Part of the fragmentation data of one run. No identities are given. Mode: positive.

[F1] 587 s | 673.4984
| m/e | Rel. Int. |
| :--- | :--- |
| 115.077 | 88 |
| 179.099 | 104 |
| 224.173 | 136 |
| 267.147 | 95 |
| 310.306 | 107 |
| 387.254 | 126 |
| 389.243 | 167 |
| 503.918 | 88 |
| 564.370 | 120 |
| 574.377 | 98 |
| 652.426 | 95 |
| 670.697 | 95 |
| 671.014 | 123 |
| 671.404 | 120 |
| 671.449 | 91 |
| 671.519 | 167 |
| 671.569 | 104 |
| 673.498 | 1000 |

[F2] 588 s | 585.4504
| m/e | Rel. Int. |
| :--- | :--- |
| 117.955 | 38 |
| 119.959 | 24 |
| 121.995 | 24 |
| 123.043 | 59 |
| 137.056 | 25 |
| 185.126 | 26 |
| 249.119 | 23 |
| 251.086 | 36 |
| 257.049 | 24 |
| 323.035 | 29 |
| 359.003 | 28 |
| 418.217 | 25 |
| 418.348 | 25 |
| 431.355 | 25 |
| 529.394 | 25 |
| 558.015 | 99 |
| 583.113 | 28 |
| 585.452 | 1000 |

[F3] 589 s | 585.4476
| m/e | Rel. Int. |
| :--- | :--- |
| 89.058 | 21 |
| 173.074 | 19 |
| 175.091 | 16 |
| 181.079 | 15 |
| 212.905 | 16 |
| 233.124 | 17 |
| 248.864 | 17 |
| 265.113 | 17 |
| 301.084 | 17 |
| 323.178 | 16 |
| 332.011 | 16 |
| 369.132 | 17 |
| 391.972 | 15 |
| 529.376 | 16 |
| 557.976 | 38 |
| 558.014 | 63 |
| 583.296 | 22 |
| 585.449 | 1000 |

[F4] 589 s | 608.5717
| m/e | Rel. Int. |
| :--- | :--- |
| 82.946 | 72 |
| 117.094 | 96 |
| 242.881 | 64 |
| 282.279 | 1000 |
| 283.278 | 170 |
| 310.369 | 72 |
| 334.320 | 85 |
| 352.336 | 293 |
| 353.307 | 102 |
| 369.372 | 87 |
| 457.391 | 83 |
| 580.566 | 106 |
| 590.567 | 427 |
| 591.566 | 178 |
| 605.431 | 121 |
| 605.652 | 81 |
| 606.597 | 151 |
| 608.571 | 248 |

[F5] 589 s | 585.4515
| m/e | Rel. Int. |
| :--- | :--- |
| 85.029 | 20 |
| 183.205 | 18 |
| 189.138 | 21 |
| 196.068 | 17 |
| 209.112 | 18 |
| 221.135 | 22 |
| 227.902 | 18 |
| 266.022 | 18 |
| 308.941 | 24 |
| 416.770 | 18 |
| 532.522 | 18 |
| 541.006 | 18 |
| 547.001 | 19 |
| 558.016 | 42 |
| 572.328 | 19 |
| 577.443 | 18 |
| 583.319 | 22 |
| 585.451 | 1000 |

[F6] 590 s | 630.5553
| m/e | Rel. Int. |
| :--- | :--- |
| 111.039 | 39 |
| 124.088 | 40 |
| 154.122 | 58 |
| 276.251 | 47 |
| 280.154 | 44 |
| 307.147 | 53 |
| 308.296 | 44 |
| 371.101 | 45 |
| 524.058 | 50 |
| 573.415 | 44 |
| 593.846 | 73 |
| 625.332 | 49 |
| 627.175 | 53 |
| 627.481 | 71 |
| 627.844 | 73 |
| 627.914 | 44 |
| 628.416 | 108 |
| 630.554 | 1000 |

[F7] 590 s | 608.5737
| m/e | Rel. Int. |
| :--- | :--- |
| 127.146 | 92 |
| 244.044 | 71 |
| 282.279 | 1000 |
| 283.281 | 342 |
| 299.308 | 85 |
| 311.329 | 69 |
| 325.292 | 80 |
| 352.332 | 271 |
| 353.319 | 131 |
| 428.417 | 131 |
| 429.157 | 96 |
| 580.581 | 420 |
| 590.556 | 202 |
| 604.899 | 85 |
| 605.454 | 96 |
| 606.550 | 78 |
| 606.586 | 154 |
| 608.572 | 654 |

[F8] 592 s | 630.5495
| m/e | Rel. Int. |
| :--- | :--- |
| 81.075 | 109 |
| 84.080 | 82 |
| 99.047 | 88 |
| 103.018 | 115 |
| 135.000 | 97 |
| 169.187 | 109 |
| 255.054 | 76 |
| 283.254 | 82 |
| 301.168 | 73 |
| 311.162 | 115 |
| 351.187 | 106 |
| 373.251 | 106 |
| 412.385 | 100 |
| 559.424 | 73 |
| 594.104 | 91 |
| 626.511 | 112 |
| 628.967 | 109 |
| 630.554 | 1000 |

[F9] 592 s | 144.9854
| m/e | Rel. Int. |
| :--- | :--- |
| 86.058 | 22 |
| 102.954 | 12 |
| 103.945 | 10 |
| 104.047 | 12 |
| 114.955 | 25 |
| 121.966 | 1000 |
| 122.966 | 24 |
| 123.964 | 28 |
| 131.961 | 605 |
| 132.141 | 10 |
| 132.959 | 22 |
| 133.960 | 46 |
| 135.972 | 10 |

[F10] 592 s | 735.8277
| m/e | Rel. Int. |
| :--- | :--- |
| 101.059 | 74 |
| 173.083 | 67 |
| 195.073 | 89 |
| 209.074 | 71 |
| 234.169 | 62 |
| 315.872 | 60 |
| 328.700 | 65 |
| 375.259 | 60 |
| 451.427 | 91 |
| 479.332 | 67 |
| 489.331 | 98 |
| 552.794 | 74 |
| 559.367 | 71 |
| 580.592 | 69 |
| 718.526 | 71 |
| 733.606 | 130 |
| 734.000 | 62 |
| 735.835 | 1000 |

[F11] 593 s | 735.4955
| m/e | Rel. Int. |
| :--- | :--- |
| 196.939 | 86 |
| 244.169 | 86 |
| 316.216 | 88 |
| 357.198 | 78 |
| 362.235 | 83 |
| 459.798 | 75 |
| 525.878 | 75 |
| 547.385 | 93 |
| 551.374 | 78 |
| 564.415 | 80 |
| 612.323 | 91 |
| 711.140 | 83 |
| 731.535 | 88 |
| 732.543 | 96 |
| 733.521 | 96 |
| 733.568 | 171 |
| 733.872 | 91 |
| 735.503 | 1000 |

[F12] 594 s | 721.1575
| m/e | Rel. Int. |
| :--- | :--- |
| 115.078 | 116 |
| 186.124 | 116 |
| 211.092 | 120 |
| 359.231 | 116 |
| 409.166 | 116 |
| 508.496 | 109 |
| 567.325 | 127 |
| 590.744 | 112 |
| 687.476 | 105 |
| 705.597 | 109 |
| 717.505 | 138 |
| 717.741 | 101 |
| 718.456 | 109 |
| 718.545 | 112 |
| 719.191 | 159 |
| 719.233 | 170 |
| 719.522 | 246 |
| 721.159 | 1000 |

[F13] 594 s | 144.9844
| m/e | Rel. Int. |
| :--- | :--- |
| 102.950 | 33 |
| 115.961 | 24 |
| 121.965 | 1000 |
| 122.005 | 32 |
| 123.964 | 44 |
| 127.973 | 28 |
| 131.962 | 794 |
| 133.978 | 29 |
| 144.981 | 388 |

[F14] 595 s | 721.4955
| m/e | Rel. Int. |
| :--- | :--- |
| 196.067 | 108 |
| 333.235 | 85 |
| 339.886 | 88 |
| 340.895 | 91 |
| 370.197 | 91 |
| 383.266 | 88 |
| 461.316 | 97 |
| 493.658 | 91 |
| 523.340 | 105 |
| 717.554 | 155 |
| 717.623 | 126 |
| 718.523 | 158 |
| 718.612 | 102 |
| 719.012 | 97 |
| 719.473 | 140 |
| 719.545 | 149 |
| 719.975 | 132 |
| 721.494 | 1000 |

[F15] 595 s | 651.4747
| m/e | Rel. Int. |
| :--- | :--- |
| 137.056 | 126 |
| 173.116 | 135 |
| 253.101 | 186 |
| 265.140 | 130 |
| 282.282 | 200 |
| 284.273 | 126 |
| 302.705 | 144 |
| 311.295 | 153 |
| 351.250 | 130 |
| 393.252 | 130 |
| 409.377 | 126 |
| 581.390 | 191 |
| 597.396 | 177 |
| 649.006 | 246 |
| 649.354 | 167 |
| 649.435 | 484 |
| 649.623 | 130 |
| 651.476 | 1000 |

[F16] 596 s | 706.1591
| m/e | Rel. Int. |
| :--- | :--- |
| 80.947 | 87 |
| 137.111 | 87 |
| 157.114 | 90 |
| 166.123 | 139 |
| 190.903 | 90 |
| 243.153 | 87 |
| 309.296 | 82 |
| 377.111 | 87 |
| 389.263 | 82 |
| 450.331 | 82 |
| 477.565 | 82 |
| 546.849 | 90 |
| 574.392 | 93 |
| 702.822 | 90 |
| 703.518 | 642 |
| 704.012 | 434 |
| 704.522 | 101 |
| 706.152 | 1000 |

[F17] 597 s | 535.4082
| m/e | Rel. Int. |
| :--- | :--- |
| 97.103 | 52 |
| 113.059 | 67 |
| 121.064 | 60 |
| 190.898 | 57 |
| 204.915 | 57 |
| 204.942 | 65 |
| 260.781 | 55 |
| 277.214 | 72 |
| 281.291 | 55 |
| 349.413 | 82 |
| 367.193 | 62 |
| 402.243 | 60 |
| 492.450 | 65 |
| 507.252 | 55 |
| 533.220 | 82 |
| 533.345 | 65 |
| 533.449 | 112 |
| 535.409 | 1000 |

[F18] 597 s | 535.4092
| m/e | Rel. Int. |
| :--- | :--- |
| 123.040 | 77 |
| 125.132 | 93 |
| 147.127 | 119 |
| 173.078 | 90 |
| 182.057 | 93 |
| 191.998 | 77 |
| 211.086 | 115 |
| 231.057 | 112 |
| 281.286 | 112 |
| 293.099 | 77 |
| 395.817 | 80 |
| 408.795 | 74 |
| 426.803 | 87 |
| 432.974 | 80 |
| 475.373 | 77 |
| 533.411 | 147 |
| 533.453 | 103 |
| 535.407 | 1000 |

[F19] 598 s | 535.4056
| m/e | Rel. Int. |
| :--- | :--- |
| 137.056 | 50 |
| 137.137 | 61 |
| 184.956 | 48 |
| 203.053 | 50 |
| 212.960 | 47 |
| 215.806 | 57 |
| 282.280 | 123 |
| 308.152 | 54 |
| 365.115 | 48 |
| 415.420 | 54 |
| 470.252 | 55 |
| 494.935 | 54 |
| 532.432 | 59 |
| 532.846 | 70 |
| 533.268 | 59 |
| 533.376 | 50 |
| 533.437 | 134 |
| 535.407 | 1000 |

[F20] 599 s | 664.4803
| m/e | Rel. Int. |
| :--- | :--- |
| 85.099 | 193 |
| 189.007 | 130 |
| 196.155 | 150 |
| 201.012 | 121 |
| 236.240 | 155 |
| 263.122 | 130 |
| 309.267 | 121 |
| 328.075 | 121 |
| 439.209 | 227 |
| 495.276 | 188 |
| 518.841 | 126 |
| 607.381 | 184 |
| 629.086 | 150 |
| 661.505 | 208 |
| 662.505 | 362 |
| 662.811 | 227 |
| 662.949 | 174 |
| 664.475 | 1000 |

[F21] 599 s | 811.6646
| m/e | Rel. Int. |
| :--- | :--- |
| 179.114 | 73 |
| 233.115 | 65 |
| 258.994 | 65 |
| 267.154 | 65 |
| 291.852 | 101 |
| 309.128 | 71 |
| 349.287 | 76 |
| 377.267 | 76 |
| 427.244 | 79 |
| 529.382 | 76 |
| 640.950 | 90 |
| 655.340 | 82 |
| 807.056 | 71 |
| 807.567 | 103 |
| 808.638 | 92 |
| 809.515 | 122 |
| 809.602 | 141 |
| 811.653 | 1000 |

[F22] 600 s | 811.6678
| m/e | Rel. Int. |
| :--- | :--- |
| 148.111 | 58 |
| 263.129 | 67 |
| 281.856 | 65 |
| 313.030 | 67 |
| 408.256 | 63 |
| 443.206 | 56 |
| 461.107 | 86 |
| 553.348 | 79 |
| 652.994 | 56 |
| 690.962 | 81 |
| 706.804 | 67 |
| 754.848 | 70 |
| 755.563 | 53 |
| 807.570 | 81 |
| 807.891 | 60 |
| 809.561 | 102 |
| 809.828 | 58 |
| 811.668 | 1000 |

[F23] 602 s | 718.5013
| m/e | Rel. Int. |
| :--- | :--- |
| 273.694 | 91 |
| 282.194 | 128 |
| 311.296 | 145 |
| 325.219 | 112 |
| 437.221 | 112 |
| 439.207 | 115 |
| 495.270 | 223 |
| 525.842 | 115 |
| 551.323 | 216 |
| 551.357 | 172 |
| 600.458 | 115 |
| 607.376 | 209 |
| 663.458 | 321 |
| 715.550 | 263 |
| 715.625 | 108 |
| 716.504 | 139 |
| 716.627 | 98 |
| 718.507 | 1000 |

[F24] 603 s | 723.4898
| m/e | Rel. Int. |
| :--- | :--- |
| 383.142 | 25 |
| 439.195 | 34 |
| 440.211 | 24 |
| 495.272 | 53 |
| 551.326 | 99 |
| 552.333 | 17 |
| 607.387 | 80 |
| 663.453 | 139 |
| 664.459 | 55 |
| 685.434 | 1000 |
| 686.440 | 333 |
| 687.439 | 67 |
| 720.005 | 27 |
| 720.825 | 140 |
| 721.150 | 94 |
| 721.274 | 15 |
| 721.479 | 65 |
| 721.834 | 47 |

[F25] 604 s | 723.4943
| m/e | Rel. Int. |
| :--- | :--- |
| 327.081 | 53 |
| 383.141 | 37 |
| 439.200 | 100 |
| 495.265 | 134 |
| 496.275 | 40 |
| 551.326 | 81 |
| 552.338 | 26 |
| 607.395 | 90 |
| 608.395 | 39 |
| 663.452 | 169 |
| 664.455 | 67 |
| 665.459 | 29 |
| 685.435 | 1000 |
| 686.438 | 307 |
| 687.440 | 43 |
| 720.821 | 32 |
| 721.153 | 89 |
| 721.490 | 56 |

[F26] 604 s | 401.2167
| m/e | Rel. Int. |
| :--- | :--- |
| 115.965 | 68 |
| 116.972 | 60 |
| 190.902 | 60 |
| 269.944 | 58 |
| 271.111 | 58 |
| 306.968 | 66 |
| 325.147 | 97 |
| 345.168 | 58 |
| 352.682 | 213 |
| 353.174 | 312 |
| 353.681 | 122 |
| 354.673 | 108 |
| 360.194 | 58 |
| 378.002 | 147 |
| 378.999 | 95 |
| 390.204 | 68 |
| 399.206 | 104 |
| 399.307 | 1000 |

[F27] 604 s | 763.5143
| m/e | Rel. Int. |
| :--- | :--- |
| 101.071 | 1000 |
| 102.072 | 51 |
| 173.115 | 41 |
| 252.162 | 54 |
| 253.271 | 44 |
| 281.853 | 40 |
| 310.225 | 54 |
| 359.220 | 44 |
| 396.909 | 44 |
| 559.898 | 47 |
| 597.089 | 40 |
| 668.951 | 40 |
| 679.341 | 40 |
| 706.145 | 103 |
| 706.456 | 50 |
| 707.147 | 65 |
| 740.793 | 41 |
| 760.164 | 69 |

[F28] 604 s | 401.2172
| m/e | Rel. Int. |
| :--- | :--- |
| 126.957 | 56 |
| 158.958 | 104 |
| 211.099 | 85 |
| 278.079 | 121 |
| 280.081 | 58 |
| 339.965 | 60 |
| 344.660 | 121 |
| 352.683 | 583 |
| 353.181 | 202 |
| 353.680 | 188 |
| 354.177 | 133 |
| 354.679 | 85 |
| 360.192 | 146 |
| 362.088 | 71 |
| 375.221 | 58 |
| 378.005 | 117 |
| 380.706 | 60 |
| 399.312 | 1000 |

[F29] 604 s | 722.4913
| m/e | Rel. Int. |
| :--- | :--- |
| 251.043 | 29 |
| 327.076 | 66 |
| 328.081 | 31 |
| 383.138 | 82 |
| 439.209 | 62 |
| 440.206 | 33 |
| 495.263 | 112 |
| 496.268 | 63 |
| 551.331 | 114 |
| 607.393 | 75 |
| 608.392 | 47 |
| 663.453 | 253 |
| 664.458 | 90 |
| 665.456 | 34 |
| 685.437 | 1000 |
| 686.437 | 268 |
| 719.008 | 33 |
| 720.822 | 47 |

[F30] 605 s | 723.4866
| m/e | Rel. Int. |
| :--- | :--- |
| 327.080 | 32 |
| 383.139 | 57 |
| 439.204 | 88 |
| 495.271 | 107 |
| 496.263 | 27 |
| 551.329 | 78 |
| 552.333 | 29 |
| 607.391 | 49 |
| 663.454 | 136 |
| 664.459 | 128 |
| 665.457 | 33 |
| 685.437 | 1000 |
| 686.354 | 20 |
| 686.436 | 322 |
| 687.435 | 63 |
| 720.821 | 62 |
| 721.156 | 41 |
| 721.489 | 59 |
